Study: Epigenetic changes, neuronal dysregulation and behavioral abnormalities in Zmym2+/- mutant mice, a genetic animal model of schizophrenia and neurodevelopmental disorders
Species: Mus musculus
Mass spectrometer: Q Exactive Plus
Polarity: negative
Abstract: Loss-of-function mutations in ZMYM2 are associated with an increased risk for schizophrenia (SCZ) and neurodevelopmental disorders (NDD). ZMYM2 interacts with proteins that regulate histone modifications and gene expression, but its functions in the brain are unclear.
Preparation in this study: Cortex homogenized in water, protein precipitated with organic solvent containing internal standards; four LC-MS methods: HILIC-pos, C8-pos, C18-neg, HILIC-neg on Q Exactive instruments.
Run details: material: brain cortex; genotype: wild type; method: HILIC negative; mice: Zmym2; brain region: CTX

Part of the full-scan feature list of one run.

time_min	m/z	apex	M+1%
15.03	123.992	2.4e5	-
15.05	123.012	2.3e5	-
15.05	172.950	1.1e5	-
15.06	139.015	1.1e6	-
15.06	95.980	1.4e5	-
15.06	97.988	1.1e5	-
15.06	136.937	2.1e5	-
15.07	73.030	2.7e5	-
15.08	77.970	2.6e5	-
15.09	89.024	3.8e5	-
15.10	172.991	2.3e5	-
15.10	124.999	2.2e5	-
15.10	123.012	2.5e5	-
15.11	139.015	1.2e6	-
15.11	78.967	2.3e5	-
15.11	136.937	2.2e5	-
15.11	154.941	1.2e5	-
15.11	124.999	2.0e5	-
15.12	118.993	2.3e5	-
15.13	154.954	1.1e5	-
15.13	172.966	1.1e5	-
15.13	139.015	1.2e6	-
15.14	123.992	2.3e5	-
15.14	97.988	1.1e5	-
15.14	123.056	1.2e5	-
15.15	95.980	1.7e5	-
15.17	123.012	2.6e5	-
15.18	139.015	1.1e6	-
15.18	77.970	3.0e5	-
15.19	122.976	7.7e5	-
15.19	123.991	2.3e5	-
15.20	124.999	2.1e5	-
15.20	123.012	3.0e5	-
15.21	173.958	1.4e6	-
15.21	90.986	1.1e6	-
15.22	139.015	1.1e6	-
15.22	97.988	1.1e5	-
15.23	124.999	2.0e5	-
15.23	95.980	1.4e5	-
15.24	76.969	2.4e5	-
15.25	139.015	1.2e6	-
15.25	123.991	2.4e5	-
15.26	170.960	1.5e5	-
15.27	122.976	6.4e5	-
15.27	136.937	1.9e5	-
15.27	123.056	1.4e5	-
15.27	73.030	2.8e5	-
15.31	123.012	4.6e5	-
15.31	124.999	2.3e5	-
15.32	136.937	1.9e5	-
15.32	254.961	1.5e5	-
15.33	122.976	6.0e5	-
15.33	123.992	2.7e5	-
15.34	77.970	3.3e5	-
15.34	97.988	1.1e5	-
15.34	90.986	1.4e6	-
15.36	136.937	1.7e5	-
15.36	124.999	2.2e5	-
15.37	123.012	4.6e5	-
15.37	95.980	1.4e5	-
15.38	136.937	1.8e5	-
15.38	139.015	1.2e6	-
15.38	123.056	1.6e5	-
15.38	100.934	1.2e5	-
15.40	73.030	2.5e5	-
15.40	122.976	5.6e5	-
15.41	124.999	2.2e5	-
15.41	123.056	1.5e5	-
15.41	110.993	1.2e5	-
15.42	174.955	7.7e5	-
15.42	139.015	1.2e6	-
15.42	124.999	2.2e5	-
15.43	123.012	5.7e5	-
15.43	95.980	1.4e5	-
15.44	123.056	1.5e5	10
15.45	123.012	6.0e5	-
15.45	123.992	2.2e5	-
15.45	122.976	5.2e5	-
15.47	73.030	2.9e5	-
15.48	139.015	1.1e6	-
15.48	123.012	6.6e5	-
15.48	122.976	4.8e5	-
15.48	110.993	1.4e5	-
15.49	123.991	2.3e5	-
15.49	124.999	2.4e5	-
15.49	95.980	1.5e5	-
15.49	96.978	1.1e5	-
15.51	122.976	5.3e5	-
15.51	139.015	1.1e6	-
15.52	73.030	2.9e5	-
15.52	123.992	2.4e5	-
15.52	124.999	2.3e5	-
15.52	100.934	1.2e5	-
15.54	139.015	1.2e6	-
15.54	193.054	2.7e5	9
15.56	123.056	1.9e5	-
15.56	123.012	8.6e5	-
15.56	122.976	5.1e5	-
15.56	124.999	2.5e5	-
15.56	95.980	1.3e5	-
15.60	124.999	2.3e5	-
15.60	122.976	3.8e5	-
15.61	123.056	2.1e5	-
15.62	176.043	5.1e5	-
15.62	122.976	4.0e5	-
15.63	123.992	2.5e5	-
15.63	123.056	2.1e5	-
15.63	124.999	2.3e5	-
15.63	100.934	1.4e5	-
15.63	139.015	1.2e6	-
15.64	136.937	1.7e5	-
15.64	123.056	2.0e5	-
15.65	91.985	1.3e5	-
15.65	124.999	2.3e5	-
15.67	124.999	2.2e5	-
15.67	123.056	2.2e5	-
15.69	123.012	1.2e6	-
15.69	122.976	3.9e5	-
15.69	100.934	1.4e5	-
15.69	124.999	2.3e5	-
15.71	123.056	2.3e5	-
15.72	123.012	1.3e6	-
15.73	123.991	2.5e5	-
15.73	95.980	1.4e5	-
15.74	77.970	4.3e5	-
15.74	139.015	1.1e6	-
15.74	174.955	5.4e5	-
15.75	136.937	1.5e5	-
15.76	123.056	2.3e5	-
15.77	123.991	2.7e5	-
15.77	110.993	1.8e5	-
15.77	136.937	1.5e5	-
15.78	123.012	1.4e6	-
15.78	139.015	1.2e6	-
15.79	97.988	1.2e5	-
15.80	100.934	1.4e5	-
15.81	123.056	2.8e5	-
15.81	176.047	6.8e5	-
15.81	139.015	1.2e6	-
15.82	124.999	2.4e5	-
15.82	97.988	1.3e5	-
15.83	136.937	1.5e5	-
15.83	91.985	1.5e5	-
15.83	208.069	1.4e5	-
15.83	139.015	1.2e6	-
15.83	110.993	1.9e5	-
15.84	285.047	3.1e5	-
15.86	123.056	2.9e5	-
15.86	136.937	1.6e5	8
15.86	73.030	2.8e5	-
15.87	156.944	6.4e5	-
15.87	314.874	1.3e5	-
15.87	122.976	3.7e5	-
15.87	136.937	1.4e5	8
15.88	246.941	4.4e5	-
15.88	124.999	2.8e5	-
15.88	123.056	2.7e5	-
15.88	118.993	2.6e5	-
15.89	97.988	1.3e5	-
15.90	155.010	1.5e5	-
15.90	130.087	1.1e5	-
15.90	257.047	1.2e5	-
15.91	124.999	2.6e5	-
15.91	136.937	1.4e5	-
15.91	169.963	4.0e5	-
15.91	109.996	3.0e5	-
15.91	170.960	2.4e5	-
15.91	183.024	1.4e5	-
15.92	158.912	1.4e5	-
15.92	97.988	1.1e5	-
15.92	187.973	5.4e5	-
15.92	123.992	2.9e5	-
15.93	119.017	4.7e5	-
15.93	209.067	1.3e5	-
15.94	97.988	1.3e5	-
15.94	110.993	2.0e5	-
15.95	139.015	1.4e6	-
15.95	200.990	1.2e6	-
15.95	182.979	3.8e5	-
15.95	188.971	3.7e5	-
15.95	123.056	3.1e5	-
15.95	146.966	3.0e5	-
15.95	124.999	2.9e5	-
15.95	91.985	1.7e5	-
15.95	201.989	1.2e5	-
15.95	160.912	1.4e5	-
15.95	177.040	3.5e5	-
15.96	73.030	2.7e5	-
15.96	139.015	1.3e6	-
15.96	194.940	1.5e5	-
15.96	92.983	1.3e5	-
15.96	215.005	1.1e5	-
